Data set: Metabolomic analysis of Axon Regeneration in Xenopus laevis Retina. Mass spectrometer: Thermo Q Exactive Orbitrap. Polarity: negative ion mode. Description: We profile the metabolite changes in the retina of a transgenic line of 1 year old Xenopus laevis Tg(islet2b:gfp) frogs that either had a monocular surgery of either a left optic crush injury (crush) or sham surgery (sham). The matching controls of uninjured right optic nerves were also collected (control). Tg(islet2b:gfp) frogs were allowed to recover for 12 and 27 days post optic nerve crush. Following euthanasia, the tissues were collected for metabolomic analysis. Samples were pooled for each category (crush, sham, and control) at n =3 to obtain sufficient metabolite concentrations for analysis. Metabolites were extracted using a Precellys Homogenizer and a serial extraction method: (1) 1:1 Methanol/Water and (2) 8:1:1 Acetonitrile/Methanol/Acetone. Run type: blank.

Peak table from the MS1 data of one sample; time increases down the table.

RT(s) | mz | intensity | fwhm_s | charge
82 | 193.926 | 7.4e4 | 165 | -
82 | 166.014 | 4.4e4 | 18 | -
85 | 90.971 | 6.2e4 | 36 | -
87 | 221.081 | 5.1e4 | 38 | -
92 | 172.065 | 6.1e4 | 41 | -
95 | 181.860 | 7.3e4 | 46 | -
95 | 130.930 | 6.4e4 | 46 | -
95 | 146.024 | 5.6e4 | 114 | -
95 | 202.911 | 5.4e4 | 33 | -
97 | 102.901 | 8.6e4 | 119 | -
97 | 179.863 | 7.1e4 | 36 | -
97 | 127.896 | 5.3e4 | 33 | -
97 | 319.889 | 4.8e4 | 15 | -
97 | 91.034 | 4.6e4 | 30 | -
100 | 309.958 | 8.8e4 | 216 | -
100 | 172.063 | 8.2e4 | 74 | -
100 | 196.842 | 5.4e4 | 33 | -
100 | 130.991 | 5.1e4 | 38 | -
102 | 136.909 | 9.3e4 | 81 | -
102 | 161.071 | 5.1e4 | 43 | -
102 | 277.130 | 4.8e4 | 28 | -
102 | 122.023 | 4.6e4 | 33 | -
105 | 126.904 | 6.4e4 | 33 | -
105 | 203.819 | 6.2e4 | 76 | -
107 | 87.680 | 7.0e4 | 28 | -
107 | 198.808 | 6.7e4 | 33 | -
107 | 131.035 | 5.6e4 | 23 | -
110 | 132.037 | 4.5e4 | 28 | -
115 | 278.777 | 8.9e4 | 157 | -
115 | 90.909 | 8.5e4 | 15 | -
118 | 188.912 | 5.5e4 | 15 | -
118 | 382.060 | 5.2e4 | 23 | -
118 | 91.097 | 4.1e4 | 43 | -
120 | 171.065 | 4.7e4 | 30 | -
120 | 179.012 | 3.6e4 | 30 | -
123 | 185.865 | 8.7e4 | 127 | -
123 | 269.811 | 8.7e4 | 18 | -
123 | 203.929 | 5.5e4 | 51 | -
125 | 91.876 | 8.1e4 | 89 | -
125 | 176.969 | 7.1e4 | 84 | -
125 | 91.075 | 6.3e4 | 25 | -
125 | 387.026 | 6.3e4 | 46 | -
125 | 87.678 | 5.8e4 | 89 | -
125 | 221.081 | 4.5e4 | 46 | -
125 | 417.892 | 4.5e4 | 30 | -
128 | 146.053 | 6.7e4 | 79 | -
128 | 144.942 | 6.0e4 | 53 | -
128 | 135.029 | 4.9e4 | 51 | -
128 | 304.912 | 4.7e4 | 33 | -
130 | 87.678 | 6.6e4 | 33 | -
130 | 90.518 | 6.3e4 | 86 | -
133 | 134.035 | 9.3e4 | 30 | -
133 | 172.147 | 8.1e4 | 117 | -
135 | 177.965 | 6.7e4 | 137 | -
135 | 87.678 | 5.3e4 | 91 | -
135 | 202.911 | 4.5e4 | 25 | -
140 | 223.919 | 9.0e4 | 38 | -
140 | 181.875 | 8.3e4 | 74 | -
140 | 90.963 | 6.7e4 | 94 | -
140 | 166.832 | 6.1e4 | 20 | -
140 | 233.827 | 4.9e4 | 28 | -
140 | 130.956 | 4.5e4 | 36 | -
143 | 178.883 | 8.9e4 | 46 | -
145 | 387.026 | 8.6e4 | 51 | -
145 | 158.870 | 8.5e4 | 46 | -
145 | 472.038 | 6.6e4 | 51 | -
145 | 207.007 | 5.2e4 | 28 | -
145 | 125.906 | 4.0e4 | 20 | -
145 | 254.835 | 3.8e4 | 23 | -
151 | 178.875 | 8.7e4 | 79 | -
151 | 352.072 | 8.2e4 | 122 | -
151 | 203.929 | 6.7e4 | 13 | -
151 | 219.090 | 6.6e4 | 216 | -
151 | 247.066 | 5.6e4 | 15 | -
151 | 368.084 | 4.5e4 | 28 | -
151 | 320.902 | 4.3e4 | 38 | -
153 | 130.991 | 5.5e4 | 23 | -
156 | 116.933 | 8.9e4 | 104 | -
158 | 91.037 | 6.5e4 | 150 | -
158 | 90.926 | 5.3e4 | 76 | -
161 | 172.027 | 8.4e4 | 66 | -
161 | 90.955 | 8.0e4 | 58 | -
161 | 90.965 | 7.8e4 | 190 | -
161 | 91.042 | 6.0e4 | 28 | -
161 | 196.811 | 4.5e4 | 13 | -
163 | 91.095 | 9.3e4 | 41 | -
163 | 209.948 | 8.9e4 | 185 | -
163 | 339.200 | 8.3e4 | 160 | -
163 | 215.880 | 7.6e4 | 175 | -
163 | 144.066 | 3.9e4 | 23 | -
168 | 218.817 | 6.9e4 | 63 | -
168 | 87.679 | 5.9e4 | 30 | -
168 | 324.836 | 4.7e4 | 30 | -
171 | 94.994 | 7.7e4 | 195 | -
171 | 166.907 | 5.2e4 | 51 | -
171 | 91.268 | 3.4e4 | 18 | -
173 | 242.940 | 6.8e4 | 99 | -
173 | 379.041 | 5.1e4 | 30 | -
173 | 203.929 | 5.0e4 | 10 | -
173 | 177.865 | 4.3e4 | 20 | -
176 | 314.112 | 7.8e4 | 157 | -
176 | 189.935 | 6.8e4 | 20 | -
176 | 118.930 | 6.6e4 | 69 | -
178 | 165.939 | 6.3e4 | 102 | -
178 | 119.034 | 3.7e4 | 28 | -
181 | 93.009 | 7.0e4 | 25 | -
181 | 94.970 | 6.7e4 | 15 | -
181 | 151.947 | 6.4e4 | 58 | -
181 | 105.044 | 4.6e4 | 53 | -
184 | 157.875 | 5.7e4 | 53 | -
184 | 91.036 | 5.2e4 | 71 | -
184 | 91.106 | 3.5e4 | 41 | -
186 | 135.029 | 4.9e4 | 46 | -
189 | 265.148 | 9.3e4 | 137 | -
189 | 91.490 | 8.3e4 | 183 | -
189 | 172.148 | 8.2e4 | 69 | -
189 | 472.038 | 6.7e4 | 23 | -
189 | 176.969 | 6.1e4 | 81 | -
189 | 87.679 | 5.3e4 | 74 | -
191 | 91.876 | 7.3e4 | 53 | -
194 | 288.972 | 7.4e4 | 63 | -
194 | 152.943 | 7.2e4 | 74 | -
194 | 102.922 | 7.1e4 | 43 | -
196 | 91.039 | 5.9e4 | 97 | -
196 | 91.076 | 5.3e4 | 25 | -
196 | 171.831 | 4.7e4 | 28 | -
199 | 417.892 | 8.1e4 | 63 | -
199 | 191.928 | 6.4e4 | 86 | -
199 | 287.151 | 5.7e4 | 30 | -
199 | 146.045 | 5.6e4 | 25 | -
199 | 348.880 | 4.8e4 | 33 | -
201 | 293.176 | 9.4e4 | 114 | -
201 | 138.920 | 9.0e4 | 79 | -
201 | 172.111 | 7.3e4 | 56 | -
201 | 295.880 | 6.8e4 | 71 | -
201 | 172.064 | 6.5e4 | 43 | -
201 | 91.031 | 6.2e4 | 74 | -
201 | 189.935 | 6.1e4 | 81 | -
201 | 264.927 | 5.8e4 | 36 | -
201 | 155.978 | 5.8e4 | 48 | -
201 | 311.974 | 5.7e4 | 13 | -
201 | 116.985 | 5.6e4 | 23 | -
201 | 144.942 | 4.6e4 | 15 | -
201 | 90.940 | 3.5e4 | 38 | -
204 | 304.913 | 7.1e4 | 58 | -
204 | 90.518 | 6.6e4 | 107 | -
204 | 90.008 | 6.1e4 | 38 | -
204 | 140.917 | 6.0e4 | 36 | -
204 | 171.065 | 5.5e4 | 28 | -
204 | 191.945 | 4.3e4 | 15 | -
206 | 131.989 | 5.3e4 | 66 | -
209 | 158.871 | 8.5e4 | 53 | -
209 | 159.878 | 6.7e4 | 46 | -
209 | 164.928 | 6.7e4 | 36 | -
209 | 374.327 | 6.5e4 | 48 | -
209 | 130.956 | 5.0e4 | 36 | -
209 | 198.931 | 3.4e4 | 25 | -
211 | 187.009 | 9.3e4 | 69 | -
211 | 206.012 | 7.7e4 | 140 | -
211 | 203.819 | 4.5e4 | 28 | -
211 | 179.012 | 4.2e4 | 28 | -
214 | 146.960 | 6.3e4 | 99 | -
214 | 87.684 | 5.3e4 | 53 | -
214 | 164.962 | 5.0e4 | 18 | -
214 | 91.057 | 4.6e4 | 81 | -
214 | 193.926 | 4.3e4 | 18 | -
214 | 91.061 | 3.6e4 | 13 | -
217 | 87.682 | 5.3e4 | 56 | -
217 | 146.024 | 4.9e4 | 56 | -
219 | 192.051 | 8.0e4 | 97 | -
219 | 208.960 | 5.8e4 | 51 | -
219 | 201.112 | 5.2e4 | 84 | -
219 | 136.909 | 4.9e4 | 30 | -
222 | 94.970 | 7.1e4 | 38 | -
222 | 111.019 | 6.1e4 | 20 | -
222 | 119.993 | 4.8e4 | 23 | -
222 | 87.685 | 4.1e4 | 38 | -
222 | 162.019 | 4.0e4 | 15 | -
222 | 144.942 | 3.6e4 | 13 | -
222 | 91.063 | 3.3e4 | 20 | -
224 | 221.081 | 6.5e4 | 63 | -
224 | 173.107 | 6.3e4 | 147 | -
224 | 206.944 | 6.1e4 | 107 | -
224 | 172.027 | 5.9e4 | 84 | -
224 | 161.983 | 5.8e4 | 13 | -
224 | 91.491 | 5.5e4 | 94 | -
227 | 179.879 | 9.3e4 | 18 | -
227 | 160.953 | 6.3e4 | 51 | -
227 | 91.458 | 3.2e4 | 30 | -
229 | 127.000 | 7.5e4 | 122 | -
229 | 91.622 | 2.9e4 | 25 | -
232 | 91.455 | 2.9e4 | 18 | -
237 | 90.517 | 4.5e4 | 13 | -
237 | 145.086 | 4.2e4 | 25 | -
237 | 91.739 | 3.0e4 | 15 | -
239 | 178.948 | 6.6e4 | 71 | -
239 | 227.793 | 5.5e4 | 33 | -
239 | 171.065 | 4.7e4 | 25 | -
242 | 91.020 | 9.3e4 | 28 | -
242 | 103.039 | 8.5e4 | 130 | -
242 | 319.889 | 5.3e4 | 20 | -
242 | 221.081 | 4.5e4 | 28 | -
242 | 91.061 | 4.2e4 | 51 | -
242 | 91.066 | 3.1e4 | 15 | -
244 | 91.530 | 2.7e4 | 20 | -
247 | 121.013 | 6.5e4 | 150 | -
247 | 90.518 | 5.6e4 | 48 | -
247 | 90.944 | 4.1e4 | 30 | -
247 | 90.793 | 3.6e4 | 18 | -
250 | 149.023 | 8.5e4 | 102 | -
250 | 172.831 | 6.0e4 | 33 | -
250 | 126.880 | 4.6e4 | 46 | -
250 | 91.257 | 3.1e4 | 30 | -
250 | 91.752 | 3.0e4 | 43 | -
250 | 91.206 | 2.9e4 | 51 | -
250 | 91.432 | 2.9e4 | 20 | -
250 | 91.338 | 2.8e4 | 30 | -
250 | 91.350 | 2.8e4 | 15 | -
250 | 91.411 | 2.8e4 | 23 | -
252 | 306.775 | 6.7e4 | 74 | -
252 | 91.080 | 5.8e4 | 74 | -
252 | 311.168 | 5.3e4 | 13 | -
252 | 91.609 | 3.0e4 | 25 | -
252 | 91.277 | 3.0e4 | 30 | -
252 | 91.447 | 3.0e4 | 18 | -
255 | 304.778 | 6.3e4 | 61 | -
255 | 156.995 | 5.5e4 | 15 | -
255 | 91.402 | 3.2e4 | 36 | -
257 | 90.963 | 7.4e4 | 38 | -
257 | 91.876 | 5.3e4 | 41 | -
257 | 172.109 | 3.8e4 | 18 | -
257 | 91.510 | 3.7e4 | 38 | -
257 | 91.675 | 3.0e4 | 30 | -
257 | 91.657 | 2.9e4 | 43 | -
257 | 91.541 | 2.9e4 | 43 | -
257 | 91.503 | 2.9e4 | 56 | -
257 | 91.270 | 2.9e4 | 33 | -
257 | 91.704 | 2.9e4 | 36 | -
260 | 169.834 | 9.2e4 | 30 | -
260 | 185.845 | 9.2e4 | 53 | -
260 | 173.828 | 9.0e4 | 13 | -
260 | 175.959 | 7.6e4 | 89 | -
260 | 294.749 | 7.4e4 | 58 | -
260 | 162.902 | 5.8e4 | 33 | -
260 | 135.029 | 5.7e4 | 92 | -
260 | 91.805 | 3.0e4 | 46 | -
262 | 130.013 | 6.9e4 | 61 | -
262 | 87.681 | 4.6e4 | 43 | -
265 | 90.519 | 4.9e4 | 33 | -
265 | 91.300 | 3.0e4 | 36 | -
267 | 94.994 | 5.6e4 | 71 | -
267 | 122.023 | 3.8e4 | 33 | -
267 | 90.753 | 2.9e4 | 46 | -
267 | 91.450 | 2.9e4 | 20 | -
267 | 91.416 | 2.8e4 | 41 | -
267 | 91.481 | 2.7e4 | 31 | -
267 | 91.439 | 2.6e4 | 28 | -
270 | 209.004 | 5.6e4 | 36 | -
270 | 298.744 | 4.9e4 | 33 | -
270 | 145.086 | 3.9e4 | 51 | -
270 | 146.045 | 3.2e4 | 38 | -
272 | 203.844 | 9.4e4 | 31 | -
272 | 157.862 | 8.8e4 | 109 | -
272 | 261.813 | 8.5e4 | 28 | -
272 | 197.802 | 8.1e4 | 25 | -
272 | 265.851 | 7.9e4 | 46 | -
272 | 217.865 | 7.1e4 | 43 | -
272 | 381.160 | 7.0e4 | 28 | -
272 | 107.022 | 6.7e4 | 114 | -
272 | 260.816 | 6.5e4 | 25 | -
272 | 219.845 | 5.4e4 | 41 | -
272 | 149.949 | 4.5e4 | 18 | -
272 | 91.612 | 2.9e4 | 38 | -
272 | 91.359 | 2.8e4 | 20 | -
272 | 91.558 | 2.8e4 | 46 | -
272 | 91.399 | 2.8e4 | 38 | -
272 | 91.311 | 2.8e4 | 33 | -
272 | 91.484 | 2.8e4 | 20 | -
275 | 121.013 | 6.3e4 | 41 | -
275 | 100.903 | 5.5e4 | 23 | -
275 | 162.834 | 4.5e4 | 13 | -
275 | 138.979 | 4.2e4 | 25 | -
275 | 91.826 | 2.9e4 | 25 | -
278 | 215.868 | 9.3e4 | 38 | -
278 | 91.095 | 9.3e4 | 46 | -
278 | 160.837 | 7.2e4 | 33 | -
278 | 128.034 | 4.6e4 | 23 | -
278 | 144.029 | 4.3e4 | 38 | -
278 | 202.098 | 4.2e4 | 41 | -
280 | 161.849 | 8.5e4 | 28 | -
280 | 112.039 | 4.9e4 | 38 | -
280 | 267.848 | 4.5e4 | 56 | -
280 | 110.023 | 4.0e4 | 31 | -
280 | 91.365 | 2.7e4 | 36 | -
283 | 133.040 | 7.4e4 | 38 | -
283 | 115.014 | 5.3e4 | 86 | -
283 | 127.039 | 4.8e4 | 23 | -
283 | 166.923 | 4.8e4 | 20 | -
283 | 87.679 | 4.5e4 | 48 | -
283 | 91.445 | 2.6e4 | 23 | -
283 | 91.405 | 2.4e4 | 23 | -
285 | 441.681 | 7.7e4 | 26 | -
285 | 163.846 | 6.6e4 | 28 | -
285 | 439.684 | 6.2e4 | 33 | -
285 | 140.917 | 6.0e4 | 25 | -
285 | 299.866 | 5.8e4 | 36 | -
285 | 179.841 | 5.3e4 | 38 | -
285 | 297.869 | 5.2e4 | 41 | -
285 | 119.993 | 4.8e4 | 28 | -
285 | 87.677 | 4.7e4 | 38 | -
285 | 879.173 | 4.7e4 | 38 | -
285 | 789.081 | 4.3e4 | 20 | -
285 | 125.872 | 4.1e4 | 33 | -
285 | 91.455 | 3.1e4 | 18 | -
285 | 91.497 | 2.9e4 | 25 | -
285 | 91.327 | 2.8e4 | 23 | -
285 | 91.645 | 2.8e4 | 20 | -
285 | 91.466 | 2.8e4 | 18 | -
285 | 91.618 | 2.8e4 | 23 | -
285 | 91.560 | 2.8e4 | 18 | -
285 | 91.286 | 2.7e4 | 20 | -
285 | 91.523 | 2.7e4 | 23 | -
288 | 165.835 | 7.6e4 | 51 | -
288 | 898.337 | 3.8e4 | 38 | -
288 | 182.896 | 3.8e4 | 33 | -
288 | 137.090 | 3.2e4 | 23 | -
290 | 90.910 | 8.5e4 | 20 | -
290 | 94.989 | 6.1e4 | 51 | -
290 | 162.841 | 5.3e4 | 28 | -
293 | 100.903 | 4.5e4 | 18 | -
293 | 239.128 | 2.8e4 | 23 | -
295 | 180.878 | 8.1e4 | 18 | -
295 | 90.008 | 2.6e4 | 20 | -
295 | 467.715 | 2.1e4 | 15 | -
298 | 92.927 | 4.4e4 | 20 | -
300 | 91.016 | 4.3e4 | 13 | -
300 | 114.988 | 3.5e4 | 10 | -
300 | 112.986 | 3.4e4 | 20 | -
303 | 156.056 | 6.1e4 | 10 | -
303 | 162.842 | 5.7e4 | 15 | -
303 | 162.834 | 5.5e4 | 15 | -
303 | 236.096 | 3.5e4 | 20 | -
303 | 260.140 | 3.4e4 | 15 | -
303 | 191.854 | 3.3e4 | 15 | -
303 | 165.000 | 2.3e4 | 18 | -
303 | 136.909 | 2.3e4 | 20 | -
306 | 177.844 | 5.2e4 | 41 | -
306 | 172.092 | 5.1e4 | 13 | -
306 | 307.961 | 4.3e4 | 18 | -
306 | 193.926 | 3.2e4 | 8 | -
306 | 305.963 | 3.0e4 | 13 | -
306 | 185.865 | 2.3e4 | 12 | -
308 | 156.873 | 2.4e4 | 9 | -
313 | 336.078 | 2.7e4 | 12 | -
318 | 186.863 | 6.6e3 | 21 | -
320 | 160.837 | 5.5e4 | 10 | -
320 | 162.834 | 5.4e4 | 22 | -
320 | 192.928 | 4.2e4 | 10 | -
320 | 172.082 | 2.8e4 | 20 | -
320 | 307.961 | 2.8e4 | 15 | -
320 | 266.989 | 1.0e4 | 10 | -
320 | 91.032 | 9.9e3 | 15 | -
320 | 218.934 | 8.6e3 | 10 | -
320 | 109.039 | 8.4e3 | 20 | -
320 | 161.071 | 7.2e3 | 15 | -
320 | 208.939 | 7.1e3 | 12 | -
320 | 239.858 | 7.0e3 | 20 | -
320 | 173.107 | 6.5e3 | 24 | -
323 | 138.019 | 6.6e4 | 29 | -
323 | 91.015 | 2.8e4 | 12 | -
323 | 305.963 | 2.4e4 | 22 | -
323 | 134.894 | 2.2e4 | 24 | -
323 | 217.962 | 1.1e4 | 12 | -
323 | 127.869 | 9.1e3 | 21 | -
323 | 122.023 | 8.2e3 | 20 | -
323 | 308.998 | 5.8e3 | 34 | -
325 | 185.845 | 6.7e4 | 17 | -
325 | 191.854 | 3.8e4 | 15 | -
325 | 136.859 | 3.5e4 | 12 | -
325 | 201.122 | 2.8e4 | 17 | -
325 | 128.877 | 2.6e4 | 24 | -
325 | 159.878 | 2.2e4 | 8 | -
325 | 229.791 | 1.9e4 | 12 | -
325 | 164.832 | 1.7e4 | 17 | -
325 | 230.766 | 1.7e4 | 12 | -
325 | 172.110 | 1.6e4 | 22 | -
325 | 139.896 | 1.5e4 | 17 | -
325 | 232.764 | 1.5e4 | 12 | -
325 | 253.772 | 1.5e4 | 19 | -
325 | 134.906 | 1.4e4 | 20 | -
325 | 172.147 | 1.3e4 | 17 | -
325 | 134.822 | 1.2e4 | 20 | -
325 | 234.761 | 1.2e4 | 22 | -
325 | 309.958 | 1.1e4 | 31 | -
325 | 131.035 | 7.7e3 | 24 | -
325 | 115.002 | 6.3e3 | 27 | -
325 | 223.002 | 6.1e3 | 22 | -
325 | 124.954 | 4.3e3 | 17 | -
328 | 152.883 | 8.9e3 | 20 | -
330 | 160.844 | 7.8e4 | 17 | -
